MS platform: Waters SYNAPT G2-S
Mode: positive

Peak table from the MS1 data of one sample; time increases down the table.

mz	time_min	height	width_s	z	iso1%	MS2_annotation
82.0133	0.64	1.7e3	6	-	-
182.9612	0.66	2.0e5	5	-	-
223.9874	0.66	2.1e4	5	1	26
214.9149	0.66	1.0e4	6	-	-
110.0080	0.66	9.4e3	6	1	15
200.9714	0.66	6.1e3	5	-	-
84.9590	0.66	6.0e3	6	-	-
268.9452	0.66	3.8e3	5	-	-
68.9817	0.66	2.9e3	6	-	-
126.9717	0.66	2.6e3	5	-	-
156.9641	0.66	2.2e3	5	-	-
66.0185	0.66	1.6e3	6	-	-
170.9256	0.66	1.5e3	6	-	-
184.9592	0.69	6.2e4	5	-	-
183.9623	0.69	5.5e4	5	-	-
198.9387	0.69	4.2e4	5	1	15
138.9719	0.69	1.2e4	5	-	-
154.9664	0.69	7.1e3	5	-	-
384.9235	0.69	6.0e3	5	-	-
222.9406	0.69	5.7e3	5	-	-
140.9694	0.69	3.9e3	5	-	-
313.9190	0.69	1.2e3	5	-	-
176.0903	0.77	2.9e3	4	-	-
104.1064	0.79	1.2e4	7	-	-
140.0697	0.79	2.6e3	4	-	-
184.0721	0.81	2.6e4	5	-	-
296.0636	0.81	1.3e4	4	-	-
130.0490	0.81	9.1e3	5	-	-
84.0440	0.81	6.4e3	5	-	-
304.1736	0.84	1.7e4	5	1	15
138.0542	0.84	1.4e4	5	1	8
203.0507	0.84	1.6e3	6	-	-
543.1282	0.84	1.3e3	6	-	-
381.0767	0.86	1.0e5	6	1	13
365.1029	0.86	5.6e4	5	1	12
142.1217	0.86	6.4e3	6	1	9
150.0766	0.86	3.0e3	5	-	-
124.0387	0.86	1.7e3	5	-	-
351.0656	0.89	2.2e3	10	-	-
247.0404	0.89	2.1e3	7	-	-
84.0801	0.89	1.3e3	7	-	-
161.9791	0.89	1.2e3	8	-	-
98.9836	0.91	2.3e3	11	-	-
316.9049	0.91	2.2e3	7	-	-
218.9292	0.91	2.0e3	7	-	-
249.8706	0.91	2.0e3	9	-	-
234.9063	0.91	1.5e3	9	-	-
332.8826	0.95	1.2e3	7	-	-
445.8225	0.95	1.1e3	6	-	-
347.8471	0.97	1.5e3	9	-	-
250.8783	1.00	1.2e3	10	-	-
270.9503	1.02	1.6e3	5	1	10
215.0146	1.34	1.7e3	12	-	-
201.9545	1.35	3.2e3	12	1	13
136.9303	1.36	1.8e3	57	-	-
193.9285	1.41	1.8e3	66	-	-
301.2943	1.44	3.8e3	6	1	16
228.2048	1.44	1.5e3	5	-	-
349.1081	1.59	2.3e3	6	1	15
97.9681	1.65	1.7e3	62	-	-
289.0872	1.73	1.1e3	7	1	14
113.9629	1.94	1.5e3	57	-	-
333.2626	2.11	1.3e3	7	-	-
313.2938	2.14	1.7e3	6	1	19
136.9208	2.22	1.1e3	37	-	-
275.1078	2.49	1.1e3	4	1	11
383.1415	2.57	1.5e3	3	1	16
315.3095	2.58	1.3e4	3	1	24
345.3200	2.64	3.9e3	3	1	24
427.1180	2.65	2.9e3	4	1	19
245.0975	2.72	1.2e3	3	-	-
369.3193	2.74	1.4e3	8	1	12
251.1371	2.75	1.3e4	5	1	13
163.0378	2.75	2.5e3	5	-	-
89.1069	2.75	1.5e3	5	-	-
249.1214	2.75	1.1e3	5	-	-
234.1101	2.75	1.1e3	6	-	-
315.3093	2.77	5.0e3	4	1	18
180.0864	2.77	2.4e3	4	-	-
120.0798	2.77	2.2e3	4	-	-
325.2935	2.82	2.6e3	7	1	18
288.2627	2.87	5.7e3	3	1	22
371.3347	2.89	1.2e3	9	-	-
327.3098	2.91	4.1e3	3	1	21
457.1288	2.97	2.7e3	3	1	19
325.2944	2.99	6.4e3	3	1	19
373.3509	3.00	6.4e3	4	1	26
251.1374	3.06	3.7e4	4	1	13
163.0381	3.06	6.4e3	4	-	-
234.1108	3.06	5.3e3	4	-	-
89.1069	3.06	2.8e3	4	-	-
217.1030	3.12	3.6e3	11	1	13
348.1998	3.13	2.7e3	6	1	20
418.1676	3.13	2.6e3	4	-	-
106.0646	3.13	1.3e3	7	-	-
147.1320	3.15	5.5e3	4	-	-
133.1167	3.15	2.4e3	6	-	-
129.1379	3.15	1.7e3	4	-	-
203.2209	3.15	1.4e3	6	-	-
327.3096	3.17	4.3e4	6	1	18
253.2259	3.17	3.0e3	4	-	-
182.1524	3.17	1.1e3	6	-	-
630.2343	3.26	1.1e3	3	1	33
353.0473	3.28	1.2e3	9	-	-
371.0580	3.29	1.2e3	13	-	-
393.0398	3.29	1.1e3	12	-	-
148.1397	3.33	6.0e4	4	1	2
134.1242	3.33	2.4e4	4	-	-
255.2412	3.33	2.3e4	4	1	17
184.1682	3.33	1.0e4	4	1	10
148.6415	3.33	1.0e4	4	-	-
84.0802	3.33	7.4e3	4	-	-
129.1378	3.33	6.9e3	4	1	10
112.1113	3.33	6.4e3	4	-	-
203.2215	3.33	5.9e3	4	1	14
134.6257	3.33	3.6e3	4	-	-
272.2670	3.33	2.4e3	5	-	-
265.1529	3.33	1.2e3	4	-	-
329.3255	3.36	1.5e5	5	1	19
147.0431	3.36	5.7e3	5	1	9
147.1118	3.36	1.7e3	6	-	-
312.2985	3.36	1.2e3	5	-	-
261.1289	3.40	2.5e3	5	1	9
343.3404	3.41	2.5e3	4	-	-
293.1472	3.48	4.9e3	4	1	16	C15H21N2O4+
319.1490	3.49	5.1e3	3	-	-
331.0980	3.49	2.2e3	4	-	-
323.1579	3.52	4.3e3	5	-	-
341.3250	3.52	2.5e3	5	-	-
177.0535	3.52	1.8e3	5	1	16
351.3080	3.54	1.1e3	6	1	20
468.1845	3.55	1.3e3	5	-	-
307.1741	3.57	1.0e4	4	-	-
305.1545	3.62	1.9e3	6	-	-
377.0812	3.66	5.1e4	6	-	-
163.0378	3.66	4.9e4	6	-	-
353.0839	3.66	1.5e4	6	-	-
145.0272	3.66	7.9e3	6	-	-
135.0431	3.66	7.2e3	6	-	-
179.0323	3.66	4.3e3	6	-	-
375.0658	3.66	3.7e3	7	-	-
117.0325	3.66	3.5e3	7	-	-
307.1631	3.66	3.3e3	11	1	16
408.0099	3.66	3.0e3	6	1	37
177.0530	3.66	1.1e3	7	-	-
480.1432	3.68	1.6e3	8	-	-
274.9862	3.68	1.3e3	12	1	26
307.1729	3.76	6.6e3	5	-	-
349.1812	3.78	1.6e3	4	-	-
190.9313	3.78	1.4e3	18	-	-
327.1384	3.80	1.9e3	5	-	-
200.1269	3.82	1.2e4	4	1	9
217.1531	3.82	1.1e4	4	-	-
353.3252	3.85	1.1e4	6	1	17
88.1116	3.85	3.2e3	4	-	-
171.1485	3.85	1.6e3	4	-	-
450.2103	3.85	1.3e3	6	-	-
425.1392	3.87	2.4e4	5	1	20
496.2504	3.87	1.8e4	5	1	22
355.3408	3.87	1.0e4	6	1	24
441.1125	3.87	9.2e3	5	-	-
177.0533	3.87	1.3e3	7	-	-
161.1479	3.87	1.3e3	5	2	26
441.1331	3.90	1.5e4	9	-	-
457.1070	3.90	3.9e3	6	-	-
491.1696	3.90	2.9e3	6	-	-
213.1081	3.92	2.1e3	8	-	-
289.0795	3.92	1.4e3	8	-	-
512.2812	3.95	1.4e4	6	1	23
272.2677	3.95	6.2e3	6	-	-
179.0327	3.95	4.3e3	6	-	-
163.0378	3.95	4.1e3	6	1	13
255.2414	3.95	3.8e3	8	-	-
375.0663	3.95	3.6e3	5	-	-
377.0812	3.95	2.3e3	6	-	-
353.0846	3.95	1.5e3	8	1	16
408.0103	3.95	1.4e3	8	-	-
317.0639	3.95	1.4e3	6	-	-
949.2541	3.98	1.2e4	6	1	45
409.1077	3.98	6.1e3	5	-	-
207.0636	3.98	2.8e3	11	-	-
215.1239	4.03	9.0e3	9	1	10
919.2443	4.03	3.5e3	7	-	-
303.0479	4.03	2.9e3	7	1	14
86.0961	4.08	6.6e3	7	-	-
405.1706	4.08	2.0e3	11	-	-
1128.0705	4.10	1.2e3	5	-	-
1128.1953	4.10	1.2e3	5	-	-
469.1294	4.12	8.5e4	7	1	18
485.1027	4.12	1.4e4	9	-	-
357.3569	4.15	7.5e3	7	-	-
961.2363	4.15	2.0e3	6	-	-
933.2617	4.18	1.9e5	8	1	46
973.2538	4.18	2.3e4	8	1	43
641.1676	4.18	1.5e4	10	1	31	C28H33O17+
486.1069	4.18	1.1e4	9	2	46
147.0436	4.18	8.4e3	10	1	12
317.0636	4.18	7.1e3	10	1	17
989.2274	4.18	5.8e3	10	1	47
293.1006	4.18	5.2e3	10	1	14
771.2091	4.18	4.2e3	10	1	21
479.1158	4.18	3.6e3	10	1	27
405.0808	4.18	3.3e3	10	2	43
787.2226	4.18	3.2e3	10	1	43
495.1446	4.18	2.6e3	9	-	-
931.2456	4.18	2.3e3	10	-	-
494.0944	4.18	1.5e3	8	-	-
971.2338	4.18	1.4e3	8	-	-
495.1121	4.22	5.2e3	10	2	43
532.0265	4.22	2.1e3	10	1	45
287.0538	4.22	2.0e3	8	-	-
335.0740	4.22	1.8e3	8	-	-
209.0433	4.22	1.5e3	8	-	-
963.2724	4.25	2.4e4	8	1	41
272.2683	4.25	6.7e3	6	-	-
501.1114	4.25	2.7e3	10	2	33
1003.2658	4.25	2.6e3	8	-	-
323.1101	4.25	1.1e3	8	-	-
303.0484	4.29	2.0e4	6	-	-
417.1708	4.29	8.9e3	8	1	26
633.1387	4.29	4.5e3	8	-	-
1050.5427	4.29	4.3e3	6	-	-
433.1436	4.29	3.8e3	10	-	-
412.0904	4.32	1.4e3	8	-	-
487.2123	4.35	4.4e4	8	1	23
947.2768	4.35	3.8e4	8	1	47	C44H51O23+
503.1860	4.35	1.8e4	8	1	23
655.1832	4.35	4.9e3	11	1	37	C29H35O17+
493.1154	4.35	4.4e3	11	2	51
987.2684	4.35	4.2e3	8	1	45
502.1197	4.35	2.5e3	8	2	32
331.0786	4.35	2.1e3	11	-	-
493.1311	4.35	1.4e3	11	1	43
785.2248	4.35	1.2e3	8	-	-
977.2870	4.42	1.2e4	9	1	43
177.0537	4.42	1.5e3	23	-	-
1048.5270	4.47	5.5e3	7	1	52
592.3808	4.51	6.3e3	9	1	34
535.7572	4.51	3.8e3	9	2	51
551.7703	4.51	2.6e3	9	2	59
430.3281	4.51	1.5e3	11	-	-
918.5018	4.54	3.2e4	8	1	49
470.7448	4.54	1.5e4	6	2	53
249.0381	4.54	1.4e3	12	-	-
594.3975	4.58	5.2e5	8	1	35
1050.5433	4.58	1.7e5	8	1	56
432.3455	4.58	1.5e5	8	1	26	C27H46NO3+
536.7657	4.58	1.4e5	8	2	54
363.5010	4.58	2.3e4	8	3	56
544.7523	4.58	2.3e4	8	2	55
756.4491	4.58	5.3e3	6	1	38
567.7506	4.58	5.0e3	6	2	71
378.0226	4.58	2.8e3	15	-	-
510.0638	4.58	2.6e3	17	-	-
726.4386	4.58	1.9e3	6	-	-
552.7343	4.58	1.7e3	6	2	68
1030.5155	4.61	9.8e3	6	1	56
526.7519	4.61	8.6e3	8	2	55
542.7655	4.61	7.1e3	10	2	65
412.3186	4.61	4.1e3	6	1	25
899.4783	4.61	1.8e3	10	-	-
460.7321	4.61	1.3e3	10	-	-
900.4905	4.65	1.5e5	11	1	49
462.2415	4.65	3.4e4	8	-	-
574.3706	4.65	1.6e4	6	1	31
419.1862	4.65	1.3e4	10	1	18
469.7248	4.65	9.4e3	13	-	-
313.4830	4.65	6.1e3	11	-	-
271.1505	4.65	1.8e3	8	-	-
576.3868	4.68	9.2e5	8	1	39	C33H54NO7+
1032.5319	4.68	2.9e5	6	1	55	C50H82NO21+
527.7602	4.68	2.6e5	6	2	52
414.3345	4.68	2.2e5	8	1	28	C27H44NO2+
535.7469	4.68	3.8e4	6	2	61
357.4979	4.68	3.3e4	6	3	59
495.1107	4.68	1.1e4	6	-	-
558.7447	4.68	6.4e3	6	2	74
708.4266	4.68	3.8e3	8	-	-
736.4240	4.68	3.1e3	10	-	-
543.7288	4.68	2.7e3	12	-	-
396.1785	4.68	1.6e3	8	1	31
538.7509	4.68	1.3e3	8	-	-
738.4383	4.72	1.3e4	8	1	46
273.1658	4.72	9.2e3	10	1	15
239.0876	4.72	1.7e3	8	-	-
217.1050	4.72	1.1e3	8	-	-
243.1187	4.78	2.8e3	8	-	-
229.1398	4.82	8.5e3	11	1	10
1050.5430	4.82	6.3e3	11	1	55	C50H84NO22+
553.2583	4.82	3.9e3	11	-	-
576.3864	4.90	3.6e5	8	1	34	C33H54NO7+
527.7602	4.90	1.7e5	9	2	55
1032.5321	4.90	1.0e5	9	1	53
414.3342	4.90	9.5e4	9	1	30	C27H44NO2+
535.7469	4.90	2.6e4	9	2	55
357.4978	4.90	1.8e4	8	3	57
577.4221	4.90	2.9e3	24	-	-
738.4385	4.90	2.5e3	9	-	-
539.2949	4.90	1.3e3	15	-	-
543.7738	4.94	4.0e4	12	2	54
1064.5579	4.94	1.8e4	12	-	-
578.4034	4.97	1.5e6	9	1	58
1034.5477	4.97	1.0e6	7	1	65	C50H84NO21+
416.3502	4.97	6.5e5	7	1	31	C27H46NO2+
358.1694	4.97	4.5e4	11	3	57
1056.5288	4.97	2.7e4	7	1	49
740.4533	4.97	2.1e4	9	1	41
710.4430	4.97	1.2e4	7	-	-
579.4411	4.97	1.1e4	7	-	-
474.3550	4.97	9.7e3	12	-	-
1038.5579	4.97	9.6e3	7	-	-
902.5039	4.97	9.5e3	9	-	-
637.4092	4.97	9.3e3	12	-	-
398.3390	4.97	8.8e3	14	-	-
255.2090	4.97	7.4e3	7	-	-
528.8001	4.97	6.7e3	7	-	-
378.0219	4.97	4.2e3	14	1	26
273.2199	4.97	4.0e3	9	-	-
545.7371	4.97	3.9e3	9	2	47
561.3932	4.97	3.6e3	7	-	-
1072.5051	4.97	3.5e3	7	1	49
417.3816	4.97	3.4e3	7	-	-
544.7366	4.97	3.2e3	14	2	54
557.7705	4.97	3.1e3	7	2	64
435.2721	4.97	2.5e3	7	-	-
346.1704	4.97	2.3e3	7	2	56
397.6889	4.97	2.0e3	11	-	-
161.1316	4.97	1.7e3	7	-	-
463.2075	4.97	1.5e3	9	2	68
275.9909	4.97	1.3e3	9	-	-
528.7680	5.01	3.0e5	11	2	54
536.7544	5.01	4.9e4	9	2	56
559.7523	5.01	9.0e3	11	2	50
578.4375	5.01	6.5e3	11	-	-
510.0631	5.01	4.2e3	11	1	24
413.3022	5.01	3.4e3	13	1	23
546.7355	5.01	2.4e3	9	2	52
397.1857	5.01	2.3e3	14	1	19
520.7808	5.01	1.9e3	9	2	43
544.2371	5.01	1.9e3	16	-	-
540.8068	5.01	1.5e3	9	2	53
575.3535	5.01	1.4e3	11	-	-
458.3598	5.01	1.1e3	11	-	-
415.3180	5.05	7.5e3	9	1	28
257.1345	5.05	3.6e3	8	-	-
397.3074	5.05	2.6e3	16	1	28
691.2786	5.05	1.9e3	13	2	72
579.3716	5.05	1.3e3	11	-	-
741.4367	5.08	4.8e3	15	1	56
431.3129	5.08	2.9e3	8	-	-
399.3237	5.08	1.5e3	17	1	22
255.1187	5.15	1.7e3	10	-	-
229.1393	5.22	1.5e3	9	-	-
331.2067	5.25	4.2e3	11	-	-
626.2628	5.25	1.3e3	35	2	46
233.0768	5.34	5.6e3	5	-	-
149.0587	5.34	2.6e3	5	-	-
577.3700	5.40	5.4e3	9	-	-
739.4213	5.40	3.4e3	9	1	36
618.2664	5.40	2.1e3	7	-	-
1179.5688	5.40	1.5e3	5	-	-
112.9552	5.43	2.6e3	115	-	-
301.1606	5.48	4.2e3	7	-	-
213.1080	5.48	1.5e3	9	-	-
594.3960	5.52	4.5e3	7	-	-
232.9879	5.52	4.0e3	6	-	-
234.9850	5.52	2.8e3	6	-	-
537.2643	5.52	2.1e3	9	-	-
170.9961	5.52	2.0e3	6	-	-
432.3442	5.52	1.5e3	11	-	-
1050.5404	5.52	1.1e3	7	-	-
555.2529	5.58	2.2e3	6	-	-
471.2173	5.61	4.1e4	7	-	-
539.2789	5.61	4.9e3	6	1	28
130.9656	5.67	1.9e3	144	-	-
190.9318	5.67	1.7e3	97	-	-
315.1754	5.75	6.5e3	8	1	19
195.9107	5.75	1.5e3	85	-	-
1035.5515	5.75	1.5e3	8	1	30
537.2628	5.81	1.0e4	7	1	32
553.2379	5.81	5.4e3	7	-	-
766.3786	5.83	4.3e3	7	-	-
771.3353	5.83	4.1e3	7	1	38
321.2406	5.83	3.3e3	7	1	7
251.1627	5.83	2.2e3	7	-	-
787.3048	5.83	1.8e3	8	-	-
270.1279	5.83	1.6e3	8	-	-
394.1531	5.83	1.2e3	6	-	-
569.2911	5.83	1.2e3	7	-	-
581.2889	5.89	2.1e3	12	-	-
313.1601	5.89	1.8e3	6	-	-
597.2631	5.89	1.1e3	11	-	-
591.2013	5.97	1.6e3	10	-	-
233.1890	6.02	2.9e3	5	-	-
321.2407	6.02	2.7e3	7	1	20
766.3789	6.02	2.7e3	7	-	-
251.1626	6.02	2.3e3	7	-	-
771.3345	6.02	2.2e3	7	1	46
247.1316	6.02	2.2e3	13	-	-
320.1168	6.02	2.0e3	5	-	-
